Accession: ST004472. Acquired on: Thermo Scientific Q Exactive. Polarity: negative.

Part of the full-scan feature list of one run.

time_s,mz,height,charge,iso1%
553,244.099,1.1e5,-,-
553,240.085,1.1e5,-,-
553,346.015,1.1e5,-,-
553,392.068,5.2e4,-,-
553,127.040,4.9e4,-,-
553,336.017,4.7e4,-,-
553,444.203,4.3e4,-,-
555,300.106,3.1e5,1,11
555,445.199,2.1e5,-,-
555,321.080,1.3e5,-,-
555,278.059,1.3e5,-,-
555,364.124,9.6e4,-,-
555,459.195,9.1e4,-,-
555,388.184,7.4e4,-,-
555,385.072,3.9e4,-,-
555,358.065,3.6e4,-,-
556,140.963,8.5e4,-,-
556,127.001,8.3e4,-,-
556,298.044,8.2e4,-,-
556,132.982,7.1e4,-,-
556,123.989,6.3e4,-,-
556,382.109,4.7e4,-,-
556,400.054,4.1e4,-,-
556,282.096,4.0e4,-,-
556,303.119,4.0e4,-,-
556,99.020,3.9e4,-,-
558,109.040,2.9e5,-,-
558,242.151,1.0e5,-,-
558,260.083,9.9e4,-,-
558,143.021,5.9e4,-,-
558,248.973,5.6e4,-,-
558,299.006,4.3e4,-,-
558,236.992,4.2e4,-,-
558,185.082,3.8e4,-,-
559,181.073,3.4e5,-,-
559,233.064,1.3e5,-,-
559,181.009,6.1e4,-,-
559,280.950,5.9e4,-,-
559,185.118,4.5e4,-,-
559,323.080,4.1e4,-,-
559,176.981,4.0e4,-,-
559,176.983,3.7e4,-,-
559,197.087,3.6e4,-,-
560,162.056,9.7e4,-,-
560,163.040,6.2e4,-,-
560,165.040,3.6e4,-,-
562,317.148,1.9e5,-,-
562,128.045,6.5e4,-,-
562,138.860,6.3e4,-,-
562,130.957,6.0e4,-,-
562,512.286,5.3e4,-,-
562,102.056,4.9e4,-,-
562,165.055,4.8e4,-,-
562,227.086,4.1e4,-,-
563,92.928,3.8e5,-,-
563,130.070,3.8e5,-,-
563,164.138,3.8e5,-,-
563,130.072,3.0e5,-,-
563,130.105,2.1e5,-,-
563,130.065,1.7e5,-,-
563,358.112,1.6e5,-,-
563,242.078,1.3e5,-,-
563,219.077,1.3e5,-,-
563,214.069,1.3e5,-,-
563,161.035,1.2e5,-,-
563,256.236,1.1e5,-,-
563,121.014,1.1e5,-,-
563,295.166,1.0e5,-,-
563,74.961,5.7e4,-,-
563,105.955,5.6e4,-,-
563,127.076,5.0e4,-,-
564,194.045,3.5e5,-,-
564,236.105,1.6e5,-,-
564,113.061,1.6e5,-,-
564,136.862,1.3e5,-,-
564,252.083,1.1e5,-,-
564,157.871,9.4e4,-,-
564,382.116,9.1e4,-,-
564,371.179,8.4e4,-,-
564,122.025,7.7e4,-,-
564,439.219,7.3e4,-,-
564,409.147,6.3e4,-,-
566,225.795,2.1e5,-,-
566,343.172,1.6e5,-,-
566,190.042,1.4e5,-,-
566,183.069,6.7e4,-,-
566,436.240,6.6e4,-,-
566,158.082,6.4e4,-,-
567,170.079,3.0e5,-,-
567,167.836,2.5e5,-,-
567,199.170,2.2e5,-,-
567,169.833,1.6e5,-,-
567,216.830,1.5e5,-,-
567,228.064,1.2e5,-,-
567,377.122,1.2e5,-,-
567,299.138,1.0e5,-,-
567,222.021,9.7e4,-,-
567,323.156,9.2e4,-,-
567,227.074,9.2e4,-,-
567,335.105,7.2e4,-,-
567,171.830,7.2e4,-,-
567,138.987,6.7e4,-,-
567,219.019,6.1e4,-,-
569,214.833,4.1e5,-,-
569,359.150,3.6e5,1,17
569,223.798,3.6e5,-,-
569,76.970,2.6e5,-,-
569,173.004,2.2e5,-,-
569,430.223,2.2e5,1,20
569,95.980,1.4e5,-,-
569,215.065,1.1e5,-,-
569,365.167,9.6e4,-,-
569,294.093,8.7e4,-,-
569,175.001,7.9e4,-,-
569,308.045,7.3e4,-,-
569,162.019,6.2e4,-,-
569,158.126,6.0e4,-,-
569,166.064,5.8e4,-,-
569,227.793,5.5e4,-,-
569,131.101,5.0e4,-,-
569,228.038,5.0e4,-,-
569,131.037,4.3e4,-,-
570,147.946,3.6e5,-,-
570,283.264,3.3e5,1,18
570,148.906,1.5e5,-,-
570,306.049,1.4e5,-,-
570,130.246,1.1e5,-,-
570,285.157,8.8e4,-,-
570,129.928,7.8e4,-,-
570,203.869,6.9e4,-,-
570,441.153,6.7e4,-,-
570,130.067,6.6e4,-,-
570,399.142,6.5e4,-,-
570,100.004,6.1e4,-,-
570,171.832,5.8e4,-,-
570,205.867,5.8e4,-,-
570,130.054,5.6e4,-,-
570,269.125,5.1e4,-,-
571,253.032,2.3e5,-,-
571,317.139,1.6e5,-,-
571,143.071,1.3e5,-,-
571,264.032,7.3e4,-,-
571,352.213,4.8e4,-,-
571,173.957,4.8e4,-,-
571,512.226,4.5e4,-,-
571,273.100,4.1e4,-,-
571,346.035,4.0e4,-,-
571,157.006,3.7e4,-,-
573,221.093,2.2e5,-,-
573,164.139,9.2e4,-,-
573,120.020,7.9e4,-,-
573,215.015,7.9e4,-,-
573,267.090,7.7e4,-,-
573,89.035,5.1e4,-,-
573,180.925,4.6e4,-,-
573,118.005,4.3e4,-,-
573,336.148,4.1e4,-,-
573,168.914,3.6e4,-,-
574,218.093,1.0e5,-,-
574,309.170,5.0e4,-,-
574,135.050,3.9e4,-,-
576,180.037,6.1e4,-,-
576,157.050,3.6e4,-,-
577,139.015,1.2e5,-,-
577,128.045,4.7e4,-,-
577,147.031,4.0e4,-,-
578,117.019,3.1e5,-,-
578,191.040,1.7e5,-,-
578,118.969,9.3e4,-,-
578,99.009,6.2e4,-,-
578,84.009,4.8e4,-,-
578,243.062,4.4e4,-,-
578,191.034,4.4e4,-,-
578,213.015,4.2e4,-,-
578,102.056,3.8e4,-,-
578,192.030,3.6e4,-,-
580,232.068,2.6e5,-,-
580,87.020,1.2e5,-,-
580,117.056,7.3e4,-,-
580,180.926,4.2e4,-,-
580,174.954,3.9e4,-,-
581,122.033,2.0e5,-,-
581,192.958,1.6e5,-,-
581,200.023,8.8e4,-,-
581,140.964,8.0e4,-,-
581,122.025,6.8e4,-,-
581,168.030,4.0e4,-,-
583,138.019,3.3e5,-,-
583,95.025,2.2e5,-,-
583,158.939,1.0e5,-,-
583,190.026,9.2e4,-,-
583,221.104,6.8e4,-,-
583,216.901,6.1e4,-,-
583,152.995,5.4e4,-,-
584,236.992,5.1e4,-,-
584,250.981,4.0e4,-,-
584,120.987,3.6e4,-,-
586,154.947,2.4e5,-,-
586,196.994,2.1e5,-,-
586,176.981,8.0e4,-,-
586,139.087,5.5e4,-,-
586,202.987,4.4e4,-,-
586,278.000,4.3e4,-,-
587,135.971,2.8e5,-,-
587,256.995,9.9e4,-,-
587,130.051,9.0e4,-,-
587,174.056,6.4e4,-,-
587,165.022,5.8e4,-,-
587,374.992,4.5e4,-,-
587,175.995,3.6e4,-,-
588,196.025,1.6e5,-,-
588,235.072,1.4e5,-,-
588,123.048,1.3e5,-,-
588,219.077,1.1e5,-,-
588,141.070,1.0e5,-,-
588,232.979,9.1e4,-,-
588,217.104,6.6e4,-,-
588,221.030,5.6e4,-,-
588,232.951,3.9e4,-,-
588,177.967,3.7e4,-,-
590,116.035,4.0e5,-,-
590,74.024,1.2e5,-,-
590,114.019,9.0e4,-,-
590,88.004,8.1e4,-,-
590,180.041,5.9e4,-,-
590,124.052,3.6e4,-,-
591,224.165,3.8e5,-,-
591,214.083,6.4e4,-,-
591,167.071,4.2e4,-,-
591,117.001,3.7e4,-,-
593,300.168,3.1e5,-,-
593,168.066,3.1e5,-,-
593,137.035,8.8e4,-,-
593,136.040,7.5e4,-,-
593,164.035,4.9e4,-,-
594,131.138,4.1e5,-,-
594,233.056,1.9e5,-,-
594,131.041,1.7e5,-,-
594,130.112,8.3e4,-,-
594,130.062,8.3e4,-,-
594,254.143,7.4e4,-,-
594,101.981,7.3e4,-,-
594,96.977,6.8e4,-,-
594,423.286,5.9e4,-,-
594,512.226,5.7e4,-,-
594,130.181,5.6e4,-,-
594,124.004,5.3e4,-,-
594,181.035,5.0e4,-,-
594,121.004,4.3e4,-,-
594,186.077,4.2e4,-,-
594,446.065,3.9e4,-,-
594,329.152,3.8e4,-,-
594,304.052,3.6e4,-,-
595,246.066,3.7e5,1,12
595,188.046,2.6e5,-,-
595,169.833,2.4e5,-,-
595,285.157,2.3e5,-,-
595,149.944,1.5e5,-,-
595,336.148,1.3e5,-,-
595,215.065,1.3e5,-,-
595,157.872,1.1e5,-,-
595,155.027,1.0e5,-,-
595,226.801,8.7e4,-,-
595,254.075,6.3e4,-,-
595,382.117,5.5e4,-,-
595,239.059,4.9e4,-,-
595,227.005,4.8e4,-,-
597,155.874,2.5e5,-,-
597,317.139,2.4e5,1,11
597,224.803,2.3e5,-,-
597,306.049,1.6e5,-,-
597,430.223,1.6e5,-,-
597,223.798,1.5e5,-,-
597,228.064,1.2e5,-,-
597,221.154,1.1e5,-,-
597,270.119,1.1e5,-,-
597,151.040,1.0e5,-,-
597,103.956,1.0e5,-,-
597,441.152,1.0e5,-,-
597,214.069,1.0e5,-,-
597,299.138,9.9e4,-,-
597,377.122,9.3e4,-,-
597,414.246,9.0e4,-,-
597,171.832,8.2e4,-,-
597,355.093,7.7e4,-,-
597,270.082,6.5e4,-,-
597,323.156,6.4e4,-,-
597,227.058,6.3e4,-,-
597,162.960,6.2e4,-,-
597,308.044,5.4e4,-,-
597,304.024,5.0e4,-,-
597,192.104,4.2e4,-,-
597,118.975,3.6e4,-,-
598,359.150,4.1e5,1,21
598,167.836,2.4e5,-,-
598,146.045,1.9e5,-,-
598,286.088,1.3e5,-,-
598,269.121,1.3e5,-,-
598,227.075,1.2e5,1,19
598,190.043,8.0e4,-,-
598,314.155,6.8e4,-,-
598,123.858,6.4e4,-,-
598,159.066,6.3e4,-,-
598,138.860,5.7e4,-,-
598,309.170,5.1e4,-,-
598,113.035,4.2e4,-,-
600,269.125,2.7e5,-,-
600,204.055,2.5e5,-,-
600,343.172,2.4e5,-,-
600,219.020,2.0e5,-,-
600,148.906,1.8e5,-,-
600,120.016,1.4e5,-,-
600,265.075,1.3e5,-,-
600,370.079,1.3e5,-,-
600,221.018,1.3e5,-,-
600,222.021,1.1e5,-,-
600,338.164,1.0e5,-,-
600,102.019,8.7e4,-,-
600,108.937,7.5e4,-,-
600,171.830,6.4e4,-,-
600,220.147,5.5e4,-,-
600,312.038,5.2e4,-,-
600,135.956,4.9e4,-,-
600,168.914,4.9e4,-,-
600,128.900,4.5e4,-,-
600,251.111,4.5e4,-,-
601,146.908,3.9e5,-,-
601,170.080,2.5e5,-,-
601,212.834,2.2e5,-,-
601,214.833,2.1e5,-,-
601,221.800,1.3e5,-,-
601,399.142,1.1e5,-,-
601,328.069,1.1e5,-,-
601,252.083,9.5e4,-,-
601,227.986,9.4e4,-,-
601,150.948,9.2e4,-,-
601,264.032,8.8e4,-,-
601,365.166,8.7e4,-,-
601,137.024,7.6e4,-,-
601,225.796,6.2e4,-,-
601,225.169,5.3e4,-,-
601,246.981,4.8e4,-,-
601,159.869,4.7e4,-,-
601,192.030,4.0e4,-,-
602,116.972,2.5e5,-,-
602,130.070,2.4e5,-,-
602,130.105,1.7e5,-,-
602,216.830,6.5e4,-,-
602,156.965,6.3e4,-,-
602,198.954,5.9e4,-,-
602,131.072,5.0e4,-,-
602,129.928,4.9e4,-,-
602,156.912,4.5e4,-,-
604,77.015,1.8e5,-,-
604,130.109,1.6e5,-,-
604,90.971,1.6e5,-,-
604,130.115,1.1e5,-,-
604,123.946,5.9e4,-,-
604,159.085,5.6e4,-,-
604,354.102,4.7e4,-,-
604,128.045,4.3e4,-,-
604,205.867,3.7e4,-,-
605,128.072,2.6e5,-,-
605,167.071,3.7e4,-,-
607,213.186,5.7e4,-,-
607,112.040,5.2e4,-,-
607,177.967,4.6e4,-,-
608,134.047,3.9e5,-,-
608,145.040,5.4e4,-,-
608,144.066,4.9e4,-,-
609,122.024,5.1e4,-,-
611,199.055,2.9e5,-,-
611,286.078,8.1e4,-,-
611,301.120,6.9e4,-,-
611,144.111,3.7e4,-,-
612,149.043,1.6e5,-,-
612,175.984,1.5e5,-,-
612,100.040,1.5e5,-,-
612,158.939,1.0e5,-,-
612,151.061,4.3e4,-,-
614,244.031,1.1e5,-,-
614,149.040,7.7e4,-,-
615,306.033,1.7e5,1,11
615,319.076,8.6e4,-,-
615,207.999,5.0e4,-,-
615,239.978,4.3e4,-,-
616,222.012,1.2e5,-,-
616,188.036,9.1e4,-,-
618,264.022,1.0e5,-,-
618,144.030,5.3e4,-,-
619,290.055,9.1e4,-,-
619,346.025,5.1e4,-,-
619,270.039,5.1e4,-,-
619,232.026,4.1e4,-,-
619,388.036,3.8e4,-,-
621,332.144,4.1e5,1,9
622,140.964,6.4e4,-,-
624,148.102,1.6e5,-,-
624,147.987,1.5e5,-,-
624,123.989,9.8e4,-,-
